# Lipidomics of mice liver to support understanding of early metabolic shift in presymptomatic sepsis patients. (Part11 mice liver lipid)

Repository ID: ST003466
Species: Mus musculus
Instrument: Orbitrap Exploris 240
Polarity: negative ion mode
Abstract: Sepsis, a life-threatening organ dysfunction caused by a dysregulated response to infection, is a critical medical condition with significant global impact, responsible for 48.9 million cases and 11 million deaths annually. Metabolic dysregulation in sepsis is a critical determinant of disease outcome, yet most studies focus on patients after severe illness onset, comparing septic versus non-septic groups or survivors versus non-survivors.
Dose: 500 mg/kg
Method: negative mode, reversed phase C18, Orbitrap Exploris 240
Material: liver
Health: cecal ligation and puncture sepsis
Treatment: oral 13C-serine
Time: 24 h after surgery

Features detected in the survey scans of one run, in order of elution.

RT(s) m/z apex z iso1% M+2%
411 1133.475 9.2e4 - - -
411 1246.449 7.3e4 - - -
411 1070.496 6.9e4 1 76 -
411 1194.439 6.9e4 - - -
412 1178.463 2.0e5 1 50 -
412 976.505 1.6e5 - - -
412 1054.523 1.5e5 - - -
412 1184.482 1.2e5 - - -
412 1054.458 1.0e5 - - -
412 1106.470 1.0e5 1 56 49
412 814.560 3.1e5 - - -
412 750.529 1.6e5 - - -
412 225.897 1.1e5 - - -
412 1007.148 5.6e4 - - -
412 1240.434 5.6e4 - - -
413 239.949 1.3e5 - - -
413 1065.491 1.0e5 - - -
413 271.921 1.0e5 - - -
413 460.104 6.9e4 - - -
413 281.950 5.6e4 - - -
414 709.482 1.5e5 - - -
414 504.135 1.0e5 - - -
414 1247.453 6.2e4 - - -
414 816.566 6.4e4 - - -
415 254.957 1.8e5 - - -
415 257.955 9.7e4 - - -
415 308.908 8.6e4 - - -
415 274.960 8.5e4 - - -
415 300.004 6.6e4 - - -
416 204.974 2.4e5 - - -
416 211.949 8.4e4 - - -
416 248.960 8.0e4 - - -
417 885.549 8.2e4 1 60 -
417 1091.504 5.8e4 - - -
418 229.874 1.4e5 - - -
418 203.978 5.9e4 - - -
418 1067.495 5.7e4 - - -
418 252.997 2.7e5 - - -
418 228.960 2.6e5 - - -
418 710.485 7.6e4 - - -
418 988.478 7.2e4 - - -
418 1018.495 7.0e4 1 78 54
418 1012.488 6.4e4 1 65 -
418 1272.465 6.1e4 1 66 -
418 1080.470 5.6e4 1 90 55
419 928.539 2.3e5 1 51 30
419 271.007 1.9e5 - - -
419 893.564 1.5e5 1 56 -
419 465.247 1.3e5 - - -
419 565.281 1.3e5 - - -
419 543.224 1.1e5 - - -
419 313.054 1.0e5 - - -
419 1204.478 1.0e5 1 83 -
419 1081.545 8.4e4 1 56 -
419 348.984 8.1e4 - - -
419 225.002 7.3e4 - - -
419 788.523 7.2e4 1 70 -
419 1135.487 5.7e4 - - -
419 937.537 5.7e4 - - -
419 318.937 5.6e4 - - -
420 306.937 1.6e5 - - -
420 1142.509 1.6e5 1 65 -
420 502.137 1.5e5 - - -
420 996.506 1.4e5 - - -
420 960.536 1.2e5 1 89 57
420 1136.492 1.1e5 1 75 39
420 990.555 8.9e4 1 96 67
420 921.491 8.8e4 - - -
420 258.952 7.5e4 - - -
420 1024.510 7.0e4 - - -
420 1028.524 6.6e4 1 103 -
420 1038.549 6.6e4 1 77 -
420 1092.499 5.7e4 - - -
420 924.498 1.5e5 1 58 46
420 950.502 9.0e4 - - -
420 1090.493 7.4e4 - - -
420 212.947 7.1e4 - - -
421 918.481 2.5e5 1 75 35
421 1210.495 7.1e4 1 64 -
421 1010.552 6.8e4 - - -
421 932.496 6.6e4 1 55 -
421 1058.544 6.2e4 - - -
421 1159.488 5.6e4 1 48 -
422 986.471 1.5e5 1 88 -
422 1076.527 9.3e4 - - -
422 222.985 7.3e4 - - -
423 712.492 1.8e5 1 43 15
423 217.866 1.2e5 - - -
423 231.918 6.5e4 - - -
424 229.921 1.2e5 - - -
424 494.106 1.0e5 - - -
424 303.940 6.7e4 - - -
424 246.965 6.3e4 - - -
424 750.507 7.6e4 - - -
425 207.837 2.3e5 - - -
425 205.840 2.2e5 - - -
425 255.822 1.4e5 - - -
425 209.834 7.5e4 - - -
425 226.966 7.1e4 - - -
426 263.889 8.1e4 - - -
426 310.870 5.8e4 - - -
426 232.915 5.8e4 - - -
426 288.936 2.2e5 1 17 -
426 440.889 2.0e5 - - -
426 248.900 1.2e5 - - -
426 502.859 1.1e5 - - -
426 638.834 7.4e4 - - -
427 215.868 1.7e5 - - -
427 372.901 1.6e5 - - -
427 508.876 1.2e5 - - -
428 310.931 1.6e5 - - -
428 898.087 1.5e5 1 61 50
428 896.089 1.2e5 1 74 -
428 261.892 1.2e5 - - -
428 294.885 9.9e4 - - -
428 576.864 6.6e4 - - -
428 378.918 1.4e5 - - -
428 434.872 1.0e5 - - -
428 859.198 6.9e4 1 69 65
428 446.906 6.9e4 - - -
428 430.860 5.6e4 - - -
429 701.297 1.5e5 1 60 30
429 906.502 1.0e5 1 52 -
429 570.846 1.0e5 - - -
429 321.904 7.3e4 - - -
429 424.911 5.8e4 - - -
430 221.842 3.0e5 - - -
430 844.532 1.9e5 1 55 -
430 790.539 1.8e5 1 58 23
430 257.819 1.2e5 - - -
430 906.119 1.2e5 1 67 78
430 912.517 6.6e4 - - -
430 974.487 6.5e4 - - -
431 492.109 1.1e5 - - -
431 1167.448 1.0e5 - - -
431 1073.465 5.7e4 - - -
432 1021.522 3.1e5 1 54 -
432 1083.495 2.9e5 1 76 -
432 943.508 1.9e5 1 33 48
432 999.527 9.5e4 - - -
432 1099.462 8.6e4 - - -
432 779.553 8.0e4 - - -
432 1037.495 7.2e4 - - -
432 1001.519 3.0e5 1 75 23
432 585.329 2.5e5 1 54 -
432 983.517 2.2e5 1 58 -
432 970.522 1.3e5 1 47 -
432 969.510 1.2e5 - - -
432 1151.480 1.1e5 - - -
432 1086.477 1.1e5 1 74 -
432 946.499 1.1e5 - - -
432 1089.509 9.4e4 - - -
432 544.450 8.1e4 - - -
432 960.539 7.3e4 - - -
433 231.932 3.1e5 - - -
433 203.074 2.0e5 - - -
433 554.479 1.9e5 1 37 -
433 343.995 1.8e5 - - -
433 1028.440 1.4e5 - - -
433 1092.493 1.4e5 1 39 -
433 1005.493 1.2e5 - - -
433 966.471 9.1e4 - - -
433 1030.464 8.9e4 1 86 -
433 1023.433 6.6e4 - - -
433 622.467 2.0e5 1 30 -
433 882.452 1.2e5 - - -
433 973.522 1.0e5 - - -
433 1154.464 9.5e4 - - -
433 265.148 8.4e4 - - -
434 1017.514 1.4e5 - - -
435 897.555 1.5e5 - - -
435 949.440 1.5e5 - - -
435 227.494 1.3e5 - - -
435 895.473 1.1e5 - - -
435 362.875 8.6e4 - - -
435 344.135 8.2e4 - - -
436 421.226 2.2e5 - - -
436 687.488 1.2e5 - - -
437 767.524 2.6e5 - - -
437 492.361 1.6e5 - - -
437 902.591 3.3e5 1 60 -
437 862.432 2.5e5 - - -
437 907.433 2.4e5 - - -
437 941.544 1.4e5 - - -
437 916.432 1.1e5 - - -
438 449.312 9.8e4 - - -
439 206.643 7.6e4 - - -
439 846.469 2.6e5 - - -
439 831.575 1.3e5 - - -
440 201.071 2.5e5 - - -
440 940.540 1.8e5 - - -
440 821.469 1.4e5 - - -
440 882.444 1.3e5 - - -
440 960.539 1.2e5 - - -
440 825.503 1.1e5 - - -
440 313.078 9.2e4 - - -
440 291.200 8.5e4 - - -
441 878.523 2.8e5 1 87 -
441 876.490 2.8e5 1 59 -
441 911.569 1.9e5 1 50 -
